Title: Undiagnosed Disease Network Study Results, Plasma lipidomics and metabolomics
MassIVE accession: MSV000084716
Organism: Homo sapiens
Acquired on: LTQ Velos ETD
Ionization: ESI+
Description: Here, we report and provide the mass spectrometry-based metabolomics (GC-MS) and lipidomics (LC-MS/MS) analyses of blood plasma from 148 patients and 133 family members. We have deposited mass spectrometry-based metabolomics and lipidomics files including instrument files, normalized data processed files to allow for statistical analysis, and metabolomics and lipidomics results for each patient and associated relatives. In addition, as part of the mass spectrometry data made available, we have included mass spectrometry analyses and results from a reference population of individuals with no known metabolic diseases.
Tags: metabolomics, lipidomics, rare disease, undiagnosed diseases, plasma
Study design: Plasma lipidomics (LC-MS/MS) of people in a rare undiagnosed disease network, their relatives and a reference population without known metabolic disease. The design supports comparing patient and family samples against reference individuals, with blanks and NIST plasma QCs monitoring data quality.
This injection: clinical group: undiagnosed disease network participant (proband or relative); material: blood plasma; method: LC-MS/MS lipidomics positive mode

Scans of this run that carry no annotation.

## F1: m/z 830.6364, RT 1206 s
504.407 (5%) 647.664 (14%) 770.762 (9%) 771.600 (100%) 772.640 (42%) 790.636 (3%)

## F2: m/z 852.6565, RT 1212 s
579.334 (5%) 771.382 (4%) 792.662 (5%) 793.633 (20%) 794.723 (100%) 833.023 (3%) 834.649 (5%)

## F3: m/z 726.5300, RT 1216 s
361.288 (17%) 362.290 (28%) 363.300 (18%) 364.277 (80%) 365.257 (100%) 366.260 (46%) 707.603 (9%) 708.566 (24%)

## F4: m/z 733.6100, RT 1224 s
184.043 (100%) 185.022 (32%) 186.113 (10%) 715.676 (17%)

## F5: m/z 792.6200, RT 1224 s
184.015 (17%) 607.589 (3%) 651.543 (8%) 733.595 (23%) 734.573 (100%)

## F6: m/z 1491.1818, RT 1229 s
731.606 (51%) 745.680 (3%) 760.613 (74%) 774.628 (9%) 943.626 (100%)

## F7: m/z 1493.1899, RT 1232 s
731.549 (31%) 732.609 (58%) 733.661 (32%) 760.576 (40%) 761.581 (76%) 762.571 (46%) 774.634 (5%) 775.681 (8%) 776.576 (6%) 943.691 (44%) 944.641 (100%) 945.598 (78%) 946.215 (3%)

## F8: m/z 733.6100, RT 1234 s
184.073 (100%) 185.077 (28%) 186.078 (11%)

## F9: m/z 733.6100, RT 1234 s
184.043 (100%) 185.059 (30%) 186.062 (12%) 715.609 (18%)

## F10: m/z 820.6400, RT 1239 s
184.082 (100%) 637.582 (10%) 761.542 (54%) 762.650 (22%) 782.688 (11%)

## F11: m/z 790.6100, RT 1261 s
125.000 (3%) 184.073 (100%) 185.077 (41%) 186.078 (43%) 187.081 (9%)

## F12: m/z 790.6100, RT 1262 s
184.045 (100%) 185.035 (48%) 186.035 (46%) 187.048 (15%)

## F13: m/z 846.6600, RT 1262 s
184.008 (28%) 661.561 (4%) 787.542 (16%) 788.674 (100%) 808.580 (21%) 809.674 (9%)

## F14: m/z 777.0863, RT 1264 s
184.048 (84%) 185.027 (27%) 186.102 (12%) 361.336 (5%) 364.290 (5%) 387.280 (34%) 388.338 (7%) 390.313 (100%) 391.385 (5%) 416.302 (13%) 418.379 (6%) 522.402 (7%) 635.493 (4%) 652.581 (10%) 758.679 (19%)

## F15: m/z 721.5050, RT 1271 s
184.110 (100%) 185.218 (8%) 280.330 (34%) 379.249 (7%) 410.361 (4%) 439.459 (6%) 452.436 (10%) 479.287 (7%) 558.455 (3%) 567.957 (15%) 577.695 (16%) 580.721 (7%) 596.564 (3%) 597.687 (30%) 663.472 (13%) 664.491 (5%) 703.601 (8%)

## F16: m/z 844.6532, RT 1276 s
184.131 (27%) 659.596 (37%) 752.549 (3%) 753.267 (4%) 760.432 (5%) 785.556 (69%) 786.583 (100%)

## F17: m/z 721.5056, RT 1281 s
184.073 (100%) 185.077 (28%) 186.078 (18%)

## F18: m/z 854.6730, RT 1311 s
184.058 (6%) 655.669 (8%) 684.078 (3%) 752.591 (3%) 772.450 (5%) 794.913 (7%) 795.678 (26%) 796.659 (100%) 797.786 (5%) 801.602 (6%) 818.754 (9%) 822.557 (5%) 836.795 (9%)

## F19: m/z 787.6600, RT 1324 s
184.039 (100%) 185.021 (26%) 186.040 (7%) 769.638 (18%)

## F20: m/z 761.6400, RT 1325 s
184.053 (100%) 185.061 (35%) 186.172 (12%) 743.618 (23%)

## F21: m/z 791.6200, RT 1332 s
125.000 (4%) 184.073 (100%) 185.077 (31%) 186.078 (21%)

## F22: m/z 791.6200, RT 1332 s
184.099 (100%) 185.097 (35%) 186.100 (19%)

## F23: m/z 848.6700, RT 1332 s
184.064 (100%) 789.625 (36%) 790.750 (62%) 810.680 (7%)

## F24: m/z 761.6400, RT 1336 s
184.039 (100%) 185.039 (29%) 186.120 (11%) 743.641 (20%)

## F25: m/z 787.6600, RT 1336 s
184.049 (100%) 185.041 (19%) 186.081 (8%) 769.647 (18%)

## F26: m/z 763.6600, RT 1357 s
184.073 (100%) 185.077 (24%) 186.078 (9%) 639.589 (12%)

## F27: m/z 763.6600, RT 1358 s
184.003 (100%) 185.000 (28%) 186.002 (9%) 638.594 (27%) 639.572 (42%) 745.595 (7%)

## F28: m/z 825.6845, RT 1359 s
184.027 (100%) 765.626 (6%) 766.585 (17%) 807.711 (22%)

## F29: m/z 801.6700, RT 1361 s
184.044 (100%) 185.041 (22%) 186.081 (6%) 782.701 (6%) 783.703 (20%)

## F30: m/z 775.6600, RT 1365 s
184.043 (100%) 185.010 (28%) 186.047 (11%) 651.679 (3%) 756.687 (4%) 757.660 (21%)

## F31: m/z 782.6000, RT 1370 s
183.987 (5%) 389.273 (22%) 390.280 (38%) 391.286 (27%) 392.271 (72%) 393.255 (100%) 394.241 (50%) 641.556 (7%) 722.527 (5%) 723.495 (9%) 763.638 (4%) 764.576 (25%)

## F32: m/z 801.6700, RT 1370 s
184.017 (100%) 185.032 (25%) 186.079 (6%) 414.244 (15%) 509.230 (7%) 661.569 (10%) 679.528 (5%) 759.503 (63%) 782.709 (5%) 783.644 (20%)

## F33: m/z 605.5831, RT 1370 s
264.214 (9%) 265.194 (8%) 299.207 (64%) 300.266 (4%) 346.316 (60%) 570.508 (82%) 587.475 (17%) 588.499 (100%)

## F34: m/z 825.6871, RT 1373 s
184.062 (100%) 765.692 (3%) 766.666 (48%) 807.869 (21%)

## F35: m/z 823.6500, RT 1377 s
146.982 (7%) 184.073 (100%) 185.077 (11%) 638.586 (5%) 639.589 (17%) 640.592 (64%) 763.581 (12%) 764.584 (75%) 823.656 (24%)

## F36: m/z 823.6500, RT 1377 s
184.103 (5%) 640.620 (5%) 763.588 (16%) 764.600 (100%)

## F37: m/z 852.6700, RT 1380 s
184.003 (100%) 184.962 (23%) 185.976 (7%) 792.577 (23%) 793.553 (43%)

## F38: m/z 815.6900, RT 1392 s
184.006 (100%) 185.021 (27%) 186.002 (10%) 797.668 (25%)

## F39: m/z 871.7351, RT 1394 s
184.151 (4%) 249.933 (8%) 250.987 (14%) 268.217 (50%) 269.173 (16%) 270.325 (5%) 560.516 (17%) 657.946 (5%) 686.916 (8%) 688.672 (42%) 689.765 (16%) 711.935 (4%) 786.844 (36%) 787.684 (75%) 812.674 (32%) 813.741 (100%) 815.503 (6%) 825.943 (13%) 852.684 (7%) 854.271 (7%)

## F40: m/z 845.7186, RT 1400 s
183.966 (69%) 185.024 (30%) 268.162 (33%) 269.180 (14%) 465.345 (12%) 525.449 (14%) 532.371 (17%) 614.632 (12%) 630.622 (12%) 631.652 (40%) 637.401 (13%) 639.725 (13%) 683.851 (21%) 723.632 (21%) 733.347 (13%) 760.664 (22%) 761.665 (34%) 786.831 (41%) 787.595 (68%) 789.387 (24%) 790.348 (12%) 815.058 (27%) 815.680 (13%) 816.436 (52%) 827.769 (100%) 828.786 (22%) 836.166 (21%) 836.783 (59%)

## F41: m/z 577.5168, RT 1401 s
121.097 (6%) 123.093 (6%) 135.132 (9%) 137.111 (8%) 149.056 (5%) 151.078 (6%) 165.130 (9%) 237.207 (5%) 239.188 (50%) 247.199 (26%) 265.210 (100%) 266.283 (5%) 313.291 (42%) 321.217 (17%) 503.455 (10%) 558.635 (3%) 559.633 (4%)

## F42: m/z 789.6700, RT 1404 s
184.018 (100%) 185.020 (24%) 186.020 (8%) 770.659 (5%) 771.673 (17%)

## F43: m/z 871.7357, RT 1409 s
107.960 (5%) 147.896 (4%) 152.929 (5%) 184.073 (100%) 185.077 (18%) 186.077 (9%) 198.793 (6%) 205.092 (5%) 210.026 (4%) 262.105 (6%) 334.896 (5%) 477.918 (5%) 573.872 (5%) 609.190 (5%) 688.613 (8%)

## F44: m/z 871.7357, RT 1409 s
184.128 (7%) 185.232 (4%) 268.121 (13%) 573.747 (5%) 588.237 (3%) 600.566 (6%) 632.799 (5%) 686.732 (8%) 688.676 (30%) 782.098 (4%) 784.741 (4%) 786.766 (11%) 787.675 (44%) 789.642 (3%) 790.735 (5%) 794.948 (7%) 795.830 (27%) 800.713 (12%) 811.869 (23%) 812.778 (39%) 813.661 (100%) 815.192 (5%) 835.807 (5%) 842.840 (5%) 844.732 (3%) 854.039 (27%) 854.845 (9%) 855.690 (3%)

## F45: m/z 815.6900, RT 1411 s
184.018 (100%) 185.029 (29%) 186.024 (10%) 797.750 (25%)

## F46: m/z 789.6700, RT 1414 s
184.084 (100%) 185.077 (20%) 186.158 (6%) 770.841 (5%) 771.769 (12%)

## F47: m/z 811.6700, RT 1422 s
146.982 (11%) 184.073 (21%) 606.619 (3%) 627.589 (5%) 628.600 (60%) 751.579 (6%) 752.593 (100%) 811.666 (24%)

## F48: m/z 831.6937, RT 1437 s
183.988 (100%) 668.610 (6%) 669.601 (39%) 788.543 (5%) 813.622 (33%)

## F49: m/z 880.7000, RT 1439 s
184.079 (100%) 185.077 (23%) 186.074 (7%)

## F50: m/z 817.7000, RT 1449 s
184.042 (100%) 185.047 (29%) 186.049 (9%) 671.676 (11%) 693.647 (27%) 799.709 (29%)

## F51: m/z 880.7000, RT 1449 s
184.068 (100%) 185.050 (27%) 186.052 (8%) 593.672 (4%) 697.813 (7%) 798.713 (4%) 820.748 (11%) 821.708 (34%)
